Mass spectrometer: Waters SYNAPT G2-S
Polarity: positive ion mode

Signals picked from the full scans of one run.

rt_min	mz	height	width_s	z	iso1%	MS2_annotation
11.72	425.3032	4.3e4	36	-	-
11.72	395.2927	3.9e4	30	-	-
11.72	471.3074	3.0e4	70	1	38
11.72	573.3395	2.8e4	22	1	40
11.72	407.2924	2.4e4	69	-	-
11.72	383.2943	2.0e4	23	-	-
11.72	491.2998	1.8e4	13	-	-
11.72	561.3358	1.6e4	23	-	-
11.80	411.2880	7.1e5	18	1	29
11.80	395.3293	6.1e5	14	-	-
11.80	413.3397	3.5e5	14	-	-
11.80	429.2983	3.5e5	18	1	26	C27H41O4+
11.80	487.3013	2.6e5	18	1	28
11.80	377.3190	2.1e5	14	-	-
11.80	471.3425	1.6e5	14	1	29
11.80	657.3570	1.1e5	18	-	-
11.80	253.1946	1.1e5	18	-	-
11.80	453.3319	9.5e4	14	1	30
11.80	489.3527	9.2e4	14	1	30
11.80	546.3431	8.8e4	14	-	-
11.80	475.2858	7.8e4	14	-	-
11.80	493.2959	7.7e4	14	-	-
11.80	369.2782	7.4e4	18	-	-
11.80	511.3052	6.2e4	18	1	32
11.80	443.3122	5.9e4	18	1	30
11.80	393.2781	4.8e4	21	1	33
11.80	271.2048	3.9e4	30	1	21
11.80	427.3184	3.9e4	48	-	-
11.80	449.3241	3.8e4	30	-	-
11.80	409.3079	3.8e4	35	1	31
11.80	367.2981	3.4e4	18	-	-
11.80	661.3518	3.2e4	18	-	-
11.80	585.3384	3.0e4	21	-	-
11.80	447.3078	2.9e4	23	-	-
11.80	555.3288	2.7e4	21	-	-
11.80	281.2253	2.6e4	18	-	-
11.80	295.2411	2.4e4	13	-	-
11.80	551.2992	2.3e4	14	-	-
11.80	503.3317	1.9e4	30	-	-
11.87	633.3552	2.6e4	21	1	40
11.87	443.2758	2.3e4	39	-	-
11.95	839.4559	4.7e4	16	-	-
11.95	839.6559	3.9e4	16	-	-
11.95	839.2561	3.4e4	16	-	-
11.95	505.2712	3.1e4	30	-	-
11.95	839.8577	2.7e4	16	-	-
11.95	485.3226	2.7e4	34	-	-
11.95	527.3151	2.5e4	16	-	-
11.95	611.3178	2.3e4	25	-	-
11.95	840.0578	1.6e4	16	-	-
12.02	119.0861	6.6e5	18	-	-
12.02	427.2823	4.0e4	21	-	-
12.02	495.3051	3.6e4	26	-	-
12.08	268.2628	3.4e5	21	-	-
12.08	650.3866	3.1e5	21	-	-
12.08	655.3414	1.1e5	16	1	35
12.08	476.2793	7.0e4	21	1	33
12.08	492.3063	3.3e4	21	-	-
12.08	341.3037	3.2e4	53	1	24
12.08	469.2922	2.7e4	83	1	32
12.08	643.3413	2.4e4	16	-	-
12.08	583.3214	2.1e4	57	-	-
12.08	623.3135	2.0e4	48	-	-
12.16	466.2965	1.6e5	18	-	-
12.16	565.3088	7.8e4	18	-	-
12.16	504.3116	5.6e4	18	1	33
12.16	415.3186	4.9e4	21	1	30
12.16	557.3450	3.4e4	18	-	-
12.16	165.0910	3.2e4	35	-	-
12.16	423.3250	2.9e4	18	-	-
12.16	357.2767	2.8e4	26	-	-
12.16	475.1377	2.4e4	34	1	33
12.16	303.2307	2.0e4	21	-	-
12.16	212.9698	1.8e4	39	-	-
12.22	500.2754	1.3e6	21	-	-	LPE 20:5, C25H42NO7P [M+H]+
12.22	543.3251	2.7e5	18	1	17
12.22	613.3341	1.3e5	18	1	42
12.22	399.3270	1.1e5	18	1	15
12.22	653.3262	5.0e4	18	1	36
12.22	369.2774	3.4e4	21	-	-
12.22	401.3407	2.9e4	30	-	-
12.31	518.3217	1.7e6	13	1	27	LPC 18:3, C26H48NO7P [M+H]+
12.31	540.3034	2.0e5	13	-	-
12.31	383.3294	1.7e5	18	1	27
12.31	365.3189	8.5e4	18	1	27
12.31	506.3241	6.9e4	18	-	-
12.31	436.3765	4.1e4	18	1	27
12.31	481.2303	3.4e4	21	-	-
12.31	441.3336	2.7e4	53	1	33
12.31	526.3103	2.5e4	34	-	-
12.31	501.3145	2.0e4	13	-	-
12.31	398.3151	1.9e4	18	-	-
12.31	485.3248	1.7e4	18	-	-
12.37	516.3038	4.8e5	18	1	24
12.37	425.3434	1.4e5	18	-	-
12.37	477.3151	3.7e4	21	-	-
12.37	367.2980	2.7e4	26	-	-
12.46	544.3369	2.7e6	21	1	28	C28H50NO7P [M+H]+
12.46	566.3190	1.8e5	16	1	28
12.46	478.2906	7.5e4	25	1	27
